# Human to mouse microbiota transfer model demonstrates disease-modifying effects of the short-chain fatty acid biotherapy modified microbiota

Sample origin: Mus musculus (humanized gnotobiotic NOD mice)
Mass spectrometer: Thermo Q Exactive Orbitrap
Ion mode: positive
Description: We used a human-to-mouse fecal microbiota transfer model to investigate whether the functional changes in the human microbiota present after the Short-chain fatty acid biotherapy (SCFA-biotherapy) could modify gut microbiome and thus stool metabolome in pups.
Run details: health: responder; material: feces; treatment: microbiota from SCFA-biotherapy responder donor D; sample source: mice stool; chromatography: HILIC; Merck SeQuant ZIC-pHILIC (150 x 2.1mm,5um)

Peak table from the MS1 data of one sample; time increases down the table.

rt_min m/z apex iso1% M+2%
8.39 351.1545 2.6e6 - -
8.39 112.0759 2.1e6 - -
8.39 319.2023 1.6e6 - -
8.39 291.1077 1.5e6 - -
8.39 268.1547 1.3e6 - -
8.41 226.0827 2.1e6 - -
8.41 100.0758 1.2e6 - -
8.41 274.0924 1.2e6 - -
8.41 240.1346 1.1e6 - -
8.41 361.2854 1.1e6 - -
8.42 408.2138 1.6e6 - -
8.42 194.0928 1.4e6 - -
8.42 319.1499 1.3e6 - -
8.42 386.1446 1.3e6 - -
8.44 209.0565 2.1e6 - -
8.44 274.1411 1.4e6 - -
8.44 313.0900 1.2e6 - -
8.44 112.0507 1.1e6 - -
8.46 178.1071 4.7e6 - -
8.46 187.0608 2.1e6 - -
8.46 152.0346 1.7e6 - -
8.46 313.1545 1.3e6 - -
8.46 328.1540 1.2e6 - -
8.46 341.1348 1.2e6 - -
8.47 370.1490 3.2e6 - -
8.47 238.0828 3.2e6 - -
8.47 336.1567 2.3e6 - -
8.47 243.0979 1.2e6 - -
8.49 169.0613 1.5e6 - -
8.50 292.1178 3.5e6 - -
8.50 235.1019 1.7e6 - -
8.52 250.0942 2.6e6 - -
8.52 287.1605 2.6e6 - -
8.52 143.0819 1.5e6 - -
8.52 206.0486 1.4e6 - -
8.52 166.0503 1.2e6 - -
8.53 260.1611 3.1e6 - -
8.53 337.2124 1.5e6 - -
8.55 251.1228 1.2e6 - -
8.55 416.1551 1.1e6 - -
8.56 210.0767 5.4e6 - -
8.56 359.1616 1.1e6 - -
8.58 289.1184 3.3e6 - -
8.58 268.1297 2.9e6 - -
8.58 332.1975 1.7e6 - -
8.58 283.0797 1.5e6 - -
8.58 309.1813 1.3e6 - -
8.58 465.1899 1.3e6 - -
8.58 365.1349 1.2e6 - -
8.59 388.1600 1.7e6 - -
8.59 335.1606 1.2e6 - -
8.62 173.0927 1.8e6 - -
8.62 232.1081 1.7e6 - -
8.62 318.1549 1.7e6 - -
8.62 309.1081 1.6e6 - -
8.62 305.1247 1.2e6 - -
8.64 338.1829 3.0e6 - -
8.64 284.1622 1.5e6 - -
8.64 118.0865 1.4e6 - -
8.64 306.1340 1.2e6 - -
8.65 305.1500 1.3e6 - -
8.67 231.1060 3.5e6 - -
8.67 179.0819 2.3e6 - -
8.67 246.1454 2.0e6 - -
8.67 191.0538 2.0e6 - -
8.67 218.0487 1.9e6 - -
8.68 170.0925 3.5e6 - -
8.68 268.1045 1.8e6 - -
8.68 327.1702 1.6e6 - -
8.68 317.1348 1.3e6 - -
8.70 164.0922 6.1e6 - -
8.70 184.0610 4.2e6 - -
8.70 158.0926 2.0e6 - -
8.70 216.0982 1.9e6 - -
8.70 280.1549 1.5e6 - -
8.70 241.1020 1.2e6 - -
8.70 247.1096 1.2e6 - -
8.71 188.0382 5.8e6 - -
8.71 278.1244 2.7e6 - -
8.73 289.0927 3.5e6 - -
8.73 433.2001 1.7e6 - -
8.73 197.0652 1.6e6 - -
8.73 346.2131 1.6e6 - -
8.73 266.1868 1.3e6 - -
8.73 367.1073 1.3e6 - -
8.74 175.0831 5.9e6 - -
8.74 274.1290 5.1e6 - -
8.74 395.2035 3.5e6 - -
8.74 344.1988 3.0e6 27 -
8.74 300.1068 2.4e6 - -
8.74 98.0601 2.4e6 - -
8.74 196.1085 2.0e6 - -
8.74 435.2355 1.8e6 - -
8.74 362.1804 1.8e6 - -
8.74 259.2021 1.8e6 - -
8.74 197.1292 1.5e6 - -
8.76 199.1083 5.2e6 12 -
8.76 201.0959 3.3e6 - -
8.76 302.1229 2.9e6 - -
8.76 231.1239 2.2e6 - -
8.76 268.0936 1.6e6 - -
8.76 283.1654 1.4e6 - -
8.76 250.0716 1.4e6 - -
8.76 356.1826 1.2e6 - -
8.77 221.1217 2.4e6 - -
8.77 399.1890 1.3e6 - -
8.77 397.1128 1.2e6 - -
8.79 284.1489 5.4e6 - -
8.79 401.2086 1.9e6 - -
8.79 407.1920 1.8e6 - -
8.79 367.1504 1.7e6 - -
8.79 363.1553 1.1e6 - -
8.80 126.0916 2.9e6 - -
8.80 382.1134 2.8e6 - -
8.80 448.2196 2.6e6 - -
8.80 313.1530 2.1e6 - -
8.80 203.0557 1.9e6 - -
8.80 281.0775 1.8e6 - -
8.80 155.0819 1.7e6 - -
8.80 309.1185 1.4e6 - -
8.80 216.0694 1.3e6 - -
8.82 455.1166 3.1e6 - -
8.82 225.0873 1.7e6 - -
8.82 334.1767 1.3e6 - -
8.82 334.2133 1.1e6 - -
8.83 286.1605 2.1e6 - -
8.83 450.2264 1.5e6 - -
8.83 322.1279 1.2e6 - -
8.85 204.0444 1.9e6 - -
8.85 334.1502 1.8e6 - -
8.85 337.1533 1.7e6 - -
8.85 392.1836 1.2e6 - -
8.86 214.0716 3.4e6 - -
8.86 244.0988 1.5e6 - -
8.86 331.1292 1.4e6 - -
8.86 322.1455 1.4e6 - -
8.86 324.1076 1.1e6 - -
8.88 280.1294 4.2e6 - -
8.88 290.1752 1.8e6 - -
8.88 358.1628 1.5e6 - -
8.89 204.0872 4.6e6 - -
8.89 224.1286 4.0e6 - -
8.89 238.0935 2.1e6 - -
8.89 227.1124 1.3e6 - -
8.91 328.1544 1.6e6 - -
8.91 268.0814 1.6e6 - -
8.91 228.1433 1.2e6 - -
8.92 343.1502 3.7e6 - -
8.92 360.1292 1.9e6 - -
8.92 171.0952 1.7e6 - -
8.92 136.0760 1.7e6 - -
8.94 323.1969 2.0e6 - -
8.94 371.1454 1.4e6 - -
8.94 259.0805 1.4e6 - -
8.95 255.0866 1.9e6 - -
8.95 859.1914 1.4e6 - -
8.97 130.1593 6.0e6 - -
8.97 254.1240 2.4e6 - -
8.97 330.1822 2.0e6 - -
8.97 292.1912 2.0e6 - -
8.97 279.0962 1.7e6 - -
8.97 383.1816 1.7e6 - -
8.97 306.1552 1.7e6 - -
8.97 317.1708 1.5e6 - -
8.97 151.0618 1.2e6 - -
8.97 464.2239 1.1e6 - -
8.99 318.0981 2.2e6 - -
8.99 195.1134 1.4e6 - -
8.99 424.2097 1.2e6 - -
9.00 167.0820 1.4e6 - -
9.00 330.1547 1.3e6 - -
9.00 437.1932 1.2e6 - -
9.02 324.1443 3.3e6 - -
9.02 301.1391 2.9e6 - -
9.02 257.1335 1.9e6 - -
9.02 465.2717 1.5e6 - -
9.02 440.1769 1.4e6 - -
9.02 361.1395 1.3e6 - -
9.02 364.1593 1.2e6 - -
9.02 248.1030 1.1e6 - -
9.02 313.0900 1.1e6 - -
9.03 231.1137 4.3e6 - -
9.03 277.1183 2.6e6 - -
9.03 161.0925 1.6e6 - -
9.03 257.1021 1.5e6 - -
9.03 829.1819 1.4e6 - -
9.03 282.1546 1.3e6 - -
9.03 445.2343 1.2e6 - -
9.03 434.1660 1.2e6 - -
9.05 432.1979 3.0e6 - -
9.05 333.1446 2.5e6 - -
9.05 143.0818 2.2e6 - -
9.05 333.1642 1.6e6 - -
9.05 231.1537 1.5e6 - -
9.05 362.1440 1.2e6 - -
9.05 142.0866 1.1e6 - -
9.05 406.1597 1.1e6 - -
9.06 234.1341 6.0e6 - -
9.06 309.2010 2.4e6 - -
9.06 289.2126 2.1e6 - -
